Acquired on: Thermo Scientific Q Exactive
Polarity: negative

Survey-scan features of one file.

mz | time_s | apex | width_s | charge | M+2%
327.181 | 544 | 4.8e4 | 18 | - | -
452.083 | 544 | 4.8e4 | 4 | - | -
332.915 | 544 | 4.6e4 | 7 | - | -
180.066 | 544 | 4.3e4 | 49 | - | -
101.039 | 544 | 4.1e4 | 8 | - | -
199.134 | 544 | 4.0e4 | 62 | - | -
216.900 | 544 | 3.9e4 | 16 | - | -
466.128 | 544 | 3.9e4 | 13 | - | -
119.050 | 546 | 3.3e5 | 17 | - | -
203.868 | 546 | 2.0e5 | 25 | - | -
216.830 | 546 | 1.9e5 | 15 | - | -
225.795 | 546 | 1.7e5 | 14 | - | -
427.118 | 546 | 1.3e5 | 15 | - | -
334.152 | 546 | 1.2e5 | 11 | - | -
202.045 | 546 | 9.3e4 | 13 | - | -
409.091 | 546 | 6.2e4 | 10 | - | -
442.084 | 546 | 5.8e4 | 13 | - | -
88.998 | 546 | 5.7e4 | 16 | - | -
391.125 | 546 | 5.6e4 | 17 | - | -
213.186 | 546 | 4.9e4 | 37 | - | -
157.077 | 546 | 3.9e4 | 33 | - | -
160.935 | 546 | 3.8e4 | 21 | - | -
302.106 | 547 | 2.1e5 | 14 | 1 | -
72.009 | 547 | 1.9e5 | 10 | - | -
166.983 | 547 | 1.6e5 | 166 | - | -
249.049 | 547 | 1.5e5 | 17 | - | -
340.033 | 547 | 1.5e5 | 15 | - | -
385.108 | 547 | 1.3e5 | 16 | - | -
171.102 | 547 | 1.3e5 | 268 | - | -
262.048 | 547 | 1.1e5 | 14 | - | -
227.201 | 547 | 9.7e4 | 150 | - | -
99.926 | 547 | 8.4e4 | 24 | - | -
367.106 | 547 | 5.8e4 | 10 | - | -
261.059 | 547 | 5.4e4 | 11 | - | -
80.916 | 547 | 5.2e4 | 18 | - | -
433.134 | 547 | 5.0e4 | 13 | - | -
207.865 | 547 | 4.7e4 | 20 | - | -
118.004 | 547 | 4.6e4 | 35 | - | -
467.110 | 547 | 4.1e4 | 20 | - | -
204.064 | 549 | 3.1e5 | 23 | 1 | -
306.083 | 549 | 1.6e5 | 28 | - | -
248.054 | 549 | 1.3e5 | 23 | - | -
147.101 | 549 | 1.1e5 | 11 | - | -
411.141 | 549 | 8.4e4 | 18 | - | -
238.877 | 549 | 6.1e4 | 31 | - | -
538.192 | 549 | 5.6e4 | 10 | - | -
273.972 | 549 | 5.2e4 | 20 | - | -
241.217 | 549 | 4.5e4 | 58 | - | -
123.056 | 549 | 3.9e4 | 27 | - | -
146.908 | 550 | 3.7e5 | 10 | - | -
238.039 | 550 | 1.3e5 | 28 | - | -
123.946 | 550 | 1.3e5 | 23 | - | -
158.939 | 550 | 1.1e5 | 34 | - | -
169.087 | 550 | 6.7e4 | 116 | - | -
145.050 | 550 | 5.1e4 | 23 | - | -
286.067 | 551 | 8.8e4 | 20 | - | -
298.016 | 551 | 6.2e4 | 24 | - | -
262.022 | 551 | 5.2e4 | 21 | - | -
188.905 | 551 | 4.6e4 | 41 | - | -
171.957 | 551 | 4.3e4 | 43 | - | -
187.107 | 551 | 4.3e4 | 109 | - | -
149.060 | 551 | 4.1e4 | 13 | - | -
443.066 | 551 | 4.0e4 | 11 | - | -
189.070 | 553 | 3.3e5 | 10 | - | -
218.006 | 553 | 2.8e5 | 39 | - | -
112.985 | 553 | 1.2e5 | 114 | - | -
164.049 | 553 | 1.1e5 | 20 | - | -
204.098 | 553 | 9.2e4 | 10 | - | -
256.006 | 553 | 8.7e4 | 25 | - | -
240.075 | 553 | 6.4e4 | 7 | - | -
113.035 | 553 | 5.7e4 | 30 | - | -
267.094 | 554 | 3.5e5 | 11 | - | -
148.906 | 554 | 1.8e5 | 9 | - | -
201.124 | 554 | 1.8e5 | 10 | - | -
166.050 | 554 | 9.3e4 | 25 | - | -
216.051 | 554 | 8.5e4 | 10 | - | -
190.051 | 554 | 7.1e4 | 18 | - | -
210.040 | 554 | 6.0e4 | 9 | - | -
328.077 | 554 | 5.1e4 | 23 | - | -
153.067 | 554 | 4.3e4 | 36 | - | -
332.011 | 554 | 4.3e4 | 9 | - | -
189.041 | 556 | 6.3e4 | 27 | - | -
207.077 | 556 | 5.2e4 | 20 | - | -
280.050 | 557 | 1.6e5 | 28 | - | -
165.143 | 557 | 7.1e4 | 11 | - | -
164.035 | 557 | 5.7e4 | 23 | - | -
130.051 | 557 | 4.7e4 | 32 | - | -
88.040 | 559 | 3.3e5 | 4 | - | -
165.019 | 559 | 5.3e4 | 21 | - | -
200.119 | 559 | 4.4e4 | 101 | - | -
338.008 | 559 | 3.9e4 | 14 | - | -
321.080 | 560 | 1.3e5 | 21 | - | -
122.024 | 560 | 7.7e4 | 7 | - | -
141.071 | 560 | 6.8e4 | 14 | - | -
362.053 | 560 | 5.3e4 | 14 | - | -
229.009 | 560 | 3.8e4 | 111 | - | -
276.061 | 561 | 3.0e5 | 13 | 1 | 35
300.106 | 561 | 2.9e5 | 10 | - | -
303.081 | 561 | 2.8e5 | 8 | - | -
318.028 | 561 | 2.1e5 | 10 | - | -
445.199 | 561 | 1.5e5 | 7 | - | -
364.124 | 561 | 8.9e4 | 18 | - | -
240.085 | 561 | 8.6e4 | 10 | - | -
346.015 | 561 | 8.1e4 | 11 | - | -
392.068 | 561 | 6.7e4 | 9 | - | -
127.001 | 561 | 6.6e4 | 59 | - | -
459.195 | 561 | 6.6e4 | 6 | - | -
388.183 | 561 | 6.5e4 | 13 | - | -
219.003 | 561 | 6.3e4 | 20 | - | -
376.092 | 561 | 4.8e4 | 7 | - | -
405.164 | 561 | 4.8e4 | 13 | - | -
282.096 | 561 | 4.8e4 | 11 | - | -
114.897 | 561 | 4.4e4 | 43 | - | -
322.088 | 561 | 4.2e4 | 7 | - | -
400.054 | 561 | 4.1e4 | 13 | - | -
416.198 | 561 | 3.8e4 | 7 | - | -
244.099 | 563 | 7.9e4 | 20 | - | -
316.071 | 563 | 6.0e4 | 14 | - | -
298.043 | 563 | 5.1e4 | 11 | - | -
218.066 | 563 | 4.8e4 | 20 | - | -
256.995 | 563 | 4.8e4 | 13 | - | -
202.987 | 563 | 4.5e4 | 13 | - | -
250.144 | 563 | 4.3e4 | 52 | - | -
209.154 | 563 | 3.9e4 | 69 | - | -
299.006 | 564 | 7.5e4 | 17 | - | -
123.988 | 564 | 5.9e4 | 10 | - | -
219.006 | 564 | 5.6e4 | 15 | - | -
223.020 | 564 | 5.3e4 | 17 | - | -
260.083 | 566 | 1.4e5 | 27 | - | -
233.064 | 566 | 1.2e5 | 41 | - | -
135.050 | 566 | 9.4e4 | 117 | - | -
140.963 | 566 | 8.6e4 | 31 | - | -
216.901 | 566 | 6.0e4 | 20 | - | -
159.102 | 566 | 4.0e4 | 35 | - | -
218.006 | 567 | 3.5e5 | 14 | - | -
181.073 | 567 | 2.8e5 | 11 | - | -
130.069 | 567 | 1.2e5 | 6 | - | -
242.151 | 567 | 7.7e4 | 11 | - | -
153.922 | 567 | 4.1e4 | 21 | - | -
242.078 | 569 | 1.1e5 | 8 | - | -
156.005 | 569 | 7.5e4 | 116 | - | -
131.042 | 570 | 2.8e5 | 15 | - | -
219.077 | 570 | 1.1e5 | 18 | - | -
171.832 | 570 | 9.5e4 | 13 | - | -
169.835 | 570 | 9.0e4 | 14 | - | -
311.043 | 570 | 7.0e4 | 10 | - | -
393.134 | 570 | 6.3e4 | 11 | - | -
228.072 | 570 | 6.0e4 | 14 | - | -
74.961 | 570 | 5.6e4 | 42 | - | -
322.077 | 571 | 4.1e5 | 21 | - | -
343.172 | 571 | 2.6e5 | 14 | - | -
167.836 | 571 | 2.1e5 | 15 | - | -
169.833 | 571 | 1.9e5 | 13 | - | -
377.122 | 571 | 1.7e5 | 11 | - | -
317.148 | 571 | 1.4e5 | 13 | - | -
382.116 | 571 | 1.2e5 | 13 | - | -
227.074 | 571 | 9.7e4 | 17 | - | -
308.044 | 571 | 9.2e4 | 11 | - | -
295.166 | 571 | 8.5e4 | 10 | - | -
414.245 | 571 | 8.5e4 | 7 | - | -
281.248 | 571 | 8.2e4 | 24 | - | -
335.105 | 571 | 8.2e4 | 13 | - | -
122.024 | 571 | 7.6e4 | 13 | - | -
72.993 | 571 | 7.6e4 | 129 | - | -
171.830 | 571 | 6.1e4 | 8 | - | -
138.987 | 571 | 5.8e4 | 25 | - | -
294.179 | 573 | 3.3e5 | 21 | - | -
219.100 | 573 | 2.8e5 | 21 | - | -
191.040 | 573 | 2.7e5 | 43 | - | -
194.045 | 573 | 2.3e5 | 13 | - | -
113.061 | 573 | 2.1e5 | 11 | - | -
164.005 | 573 | 1.5e5 | 11 | - | -
162.056 | 573 | 9.1e4 | 41 | - | -
99.008 | 573 | 7.4e4 | 8 | - | -
345.169 | 573 | 5.8e4 | 14 | - | -
171.020 | 573 | 5.7e4 | 55 | - | -
188.045 | 574 | 3.6e5 | 15 | - | -
225.795 | 574 | 3.6e5 | 15 | - | -
430.223 | 574 | 3.5e5 | 11 | 1 | -
317.139 | 574 | 3.0e5 | 15 | - | -
170.079 | 574 | 2.5e5 | 17 | - | -
216.830 | 574 | 2.4e5 | 18 | - | -
173.004 | 574 | 2.3e5 | 20 | - | -
306.049 | 574 | 1.9e5 | 15 | - | -
222.021 | 574 | 1.3e5 | 18 | - | -
299.137 | 574 | 1.2e5 | 13 | - | -
256.236 | 574 | 1.2e5 | 129 | - | -
214.069 | 574 | 1.0e5 | 17 | - | -
371.179 | 574 | 9.0e4 | 7 | - | -
117.928 | 574 | 8.0e4 | 31 | - | -
218.828 | 574 | 7.8e4 | 7 | - | -
285.156 | 574 | 7.7e4 | 8 | - | -
384.115 | 574 | 7.4e4 | 13 | - | -
166.063 | 574 | 6.1e4 | 11 | - | -
273.099 | 574 | 6.0e4 | 20 | - | -
436.240 | 574 | 5.9e4 | 8 | - | -
303.119 | 574 | 5.6e4 | 17 | - | -
283.264 | 575 | 2.9e5 | 133 | 1 | -
204.055 | 575 | 2.3e5 | 21 | - | -
236.105 | 575 | 1.5e5 | 21 | - | -
